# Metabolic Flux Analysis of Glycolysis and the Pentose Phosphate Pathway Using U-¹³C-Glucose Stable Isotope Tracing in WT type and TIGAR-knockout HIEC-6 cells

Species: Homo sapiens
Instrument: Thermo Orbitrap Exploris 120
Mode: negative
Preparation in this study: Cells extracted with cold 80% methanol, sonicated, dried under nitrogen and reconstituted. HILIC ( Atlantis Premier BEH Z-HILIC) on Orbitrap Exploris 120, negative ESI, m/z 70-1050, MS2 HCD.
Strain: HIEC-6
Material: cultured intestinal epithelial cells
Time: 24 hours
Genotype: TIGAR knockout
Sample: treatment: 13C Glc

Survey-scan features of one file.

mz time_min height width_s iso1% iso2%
128.892 3.50 1.2e6 5 - -
202.082 3.50 6.8e5 2 - -
132.868 3.50 5.5e5 4 - -
82.954 3.50 5.1e5 9 - -
209.155 3.50 2.7e5 1 - -
198.954 3.51 3.8e5 4 - -
137.892 3.51 1.9e6 2 - -
94.925 3.51 1.4e6 2 - -
180.859 3.51 7.9e5 2 - -
78.959 3.51 6.6e5 6 - -
80.965 3.51 5.6e5 3 - -
282.033 3.51 2.6e5 5 - -
258.921 3.51 2.1e5 4 - -
197.973 3.51 1.9e5 9 - -
148.053 3.52 1.0e6 1 - -
174.861 3.52 6.8e5 5 - -
179.860 3.52 3.9e5 7 - -
276.932 3.52 3.8e5 4 - -
182.857 3.52 3.4e5 5 - -
238.913 3.52 3.1e5 3 - -
98.025 3.52 2.9e5 9 - -
114.056 3.52 2.8e5 10 - -
156.945 3.52 2.5e5 4 - -
324.030 3.52 2.4e5 5 - -
195.811 3.52 1.8e6 4 - -
96.970 3.52 7.1e5 7 - -
132.886 3.52 4.9e5 6 - -
162.847 3.52 4.6e5 4 - -
182.862 3.52 4.2e5 6 - -
481.977 3.52 2.1e5 4 - -
946.007 3.52 2.1e5 2 - -
128.892 3.53 1.4e6 3 16 96
146.046 3.53 1.2e6 2 - -
74.025 3.53 9.1e5 2 - -
325.027 3.53 8.1e5 6 - -
283.030 3.53 8.1e5 5 - -
116.035 3.53 7.2e5 2 - -
319.006 3.53 6.4e5 6 - -
118.042 3.53 5.5e5 2 - -
163.836 3.53 5.1e5 4 - -
114.949 3.53 4.7e5 6 - -
327.024 3.53 4.1e5 4 - -
159.939 3.53 4.0e5 5 - -
163.846 3.53 3.7e5 4 - -
288.054 3.53 3.0e5 4 - -
223.057 3.53 2.8e5 4 - -
199.072 3.53 2.7e5 3 - -
265.019 3.53 2.5e5 6 - -
384.971 3.53 2.3e5 5 - -
271.039 3.53 2.3e5 5 - -
104.035 3.53 2.1e5 2 - -
695.333 3.53 2.1e5 2 - -
163.847 3.53 1.9e5 4 - -
166.984 3.53 1.9e5 4 - -
130.087 3.53 1.2e6 7 - -
289.050 3.53 8.7e5 6 - -
178.859 3.53 7.8e5 5 - -
177.860 3.53 6.7e5 5 - -
140.976 3.53 4.6e5 9 - -
117.929 3.53 3.7e5 4 - -
372.129 3.53 3.4e5 2 - -
321.004 3.53 2.9e5 6 - -
148.864 3.53 2.7e5 5 - -
128.871 3.53 2.4e5 5 - -
378.149 3.53 2.0e5 4 - -
144.970 3.53 1.9e5 9 - -
367.105 3.53 5.8e5 4 - -
146.867 3.54 6.0e5 5 - -
176.859 3.54 3.9e5 2 - -
174.828 3.54 2.0e5 6 - -
96.922 3.54 5.2e5 5 - -
150.887 3.54 2.6e5 3 - -
88.040 3.54 1.9e5 3 - -
192.911 3.54 1.9e5 2 - -
170.829 3.55 1.7e6 5 - -
195.906 3.55 4.0e5 3 - -
180.856 3.55 2.5e5 5 - -
285.002 3.55 6.8e5 2 - -
278.981 3.55 5.8e5 3 - -
165.833 3.55 5.7e5 4 - -
268.801 3.55 4.9e5 3 - -
229.093 3.55 3.9e5 3 - -
270.798 3.55 3.6e5 3 - -
266.804 3.55 3.5e5 4 - -
164.072 3.55 3.4e5 9 - -
240.051 3.55 3.3e5 6 - -
550.198 3.55 2.7e5 4 - -
127.874 3.55 2.6e5 6 - -
348.933 3.55 2.5e5 3 - -
179.857 3.55 2.4e5 5 - -
284.775 3.55 2.1e5 4 - -
219.845 3.56 6.4e5 1 - -
217.854 3.56 5.7e5 2 - -
302.052 3.56 5.0e5 4 - -
211.929 3.56 4.5e5 8 - -
210.842 3.56 3.5e5 2 - -
208.845 3.56 3.3e5 4 - -
160.936 3.56 3.1e5 4 - -
221.842 3.56 3.0e5 2 - -
280.785 3.56 2.8e5 2 - -
212.839 3.56 2.2e5 3 - -
323.107 3.56 2.1e5 3 - -
346.932 3.56 2.0e5 4 - -
203.087 3.56 2.0e6 4 - -
153.869 3.56 1.4e6 4 - -
116.072 3.56 7.9e5 15 - -
112.922 3.56 4.2e5 7 - -
152.884 3.56 3.2e5 3 - -
174.829 3.56 3.1e5 4 - -
238.801 3.56 2.5e5 2 - -
172.832 3.56 2.3e5 4 - -
200.806 3.56 2.2e5 4 - -
238.796 3.56 2.1e5 2 - -
232.798 3.56 2.1e5 2 - -
198.809 3.56 2.0e5 4 - -
320.062 3.56 1.9e5 5 - -
236.799 3.57 6.1e5 2 - -
234.802 3.57 5.9e5 2 - -
234.799 3.57 5.0e5 1 - -
165.834 3.57 4.3e5 5 - -
233.800 3.57 4.2e5 2 - -
231.803 3.57 4.0e5 2 - -
230.801 3.57 3.6e5 2 - -
270.110 3.57 3.5e5 2 - -
232.802 3.57 3.4e5 2 - -
228.804 3.57 2.9e5 3 - -
210.931 3.57 2.8e5 7 - -
156.912 3.57 2.7e5 13 - -
118.900 3.57 2.3e5 3 - -
157.863 3.57 2.3e5 2 - -
233.803 3.57 2.1e5 2 - -
193.816 3.57 2.0e5 7 - -
176.826 3.57 1.9e5 3 - -
138.890 3.57 1.6e6 2 - -
170.833 3.57 1.2e6 4 - -
201.071 3.57 1.2e6 10 17 -
155.866 3.57 1.2e6 3 - -
172.830 3.57 7.9e5 4 - -
168.836 3.57 6.4e5 3 - -
292.712 3.57 5.9e5 1 - -
201.802 3.57 5.6e5 7 17 -
294.709 3.57 5.5e5 2 - -
98.949 3.57 4.7e5 4 - -
296.705 3.57 3.7e5 2 - -
293.710 3.57 3.5e5 1 - -
175.063 3.57 3.4e5 1 - -
236.804 3.57 3.2e5 2 - -
291.713 3.57 3.0e5 1 - -
295.707 3.57 2.7e5 2 - -
290.716 3.57 2.6e5 1 - -
298.702 3.57 2.4e5 1 - -
342.912 3.57 2.1e5 4 - -
84.951 3.57 2.1e5 9 - -
148.053 3.58 6.7e5 3 - -
154.869 3.58 2.4e5 2 - -
255.233 3.58 6.5e5 32 20 -
234.820 3.58 4.3e5 2 - -
255.822 3.59 3.2e5 1 - -
257.819 3.59 3.0e5 1 - -
130.087 3.60 9.3e5 1 - -
219.845 3.60 4.0e5 1 - -
144.866 3.60 3.1e5 1 - -
189.861 3.60 3.0e5 1 - -
94.925 3.60 7.8e5 1 - -
187.885 3.60 2.1e5 4 - -
108.902 3.61 8.3e5 2 - -
110.899 3.61 5.4e5 2 - -
132.946 3.61 4.5e5 1 - -
378.149 3.61 1.3e6 1 - -
366.109 3.61 8.7e5 1 16 52
216.036 3.61 5.0e5 2 20 -
378.142 3.61 4.6e5 1 - -
101.024 3.61 4.4e5 1 - -
220.050 3.61 4.3e5 2 - -
116.972 3.61 3.9e5 2 - -
372.122 3.61 3.6e5 1 - -
185.076 3.62 2.0e6 4 - -
179.056 3.62 1.5e6 2 6 -
158.939 3.62 1.0e6 2 - -
132.946 3.62 8.6e5 3 - -
389.085 3.62 5.9e5 1 - -
317.118 3.62 5.5e5 1 - -
85.004 3.62 5.0e5 8 - -
313.104 3.62 4.6e5 1 - -
395.105 3.62 3.9e5 1 - -
311.098 3.62 3.8e5 1 - -
307.084 3.62 3.4e5 1 - -
75.009 3.62 3.0e5 4 - -
118.051 3.62 2.6e5 2 - -
383.065 3.62 2.5e5 1 - -
112.986 3.62 2.3e5 4 - -
449.143 3.62 2.1e5 1 - -
136.052 3.62 1.9e5 1 - -
123.048 3.63 7.7e5 2 - -
269.079 3.63 2.1e5 4 - -
191.984 3.63 4.9e5 5 - -
158.989 3.63 4.2e5 1 - -
183.061 3.63 2.4e5 3 - -
112.922 3.63 3.0e5 2 - -
167.066 3.64 7.3e5 2 - -
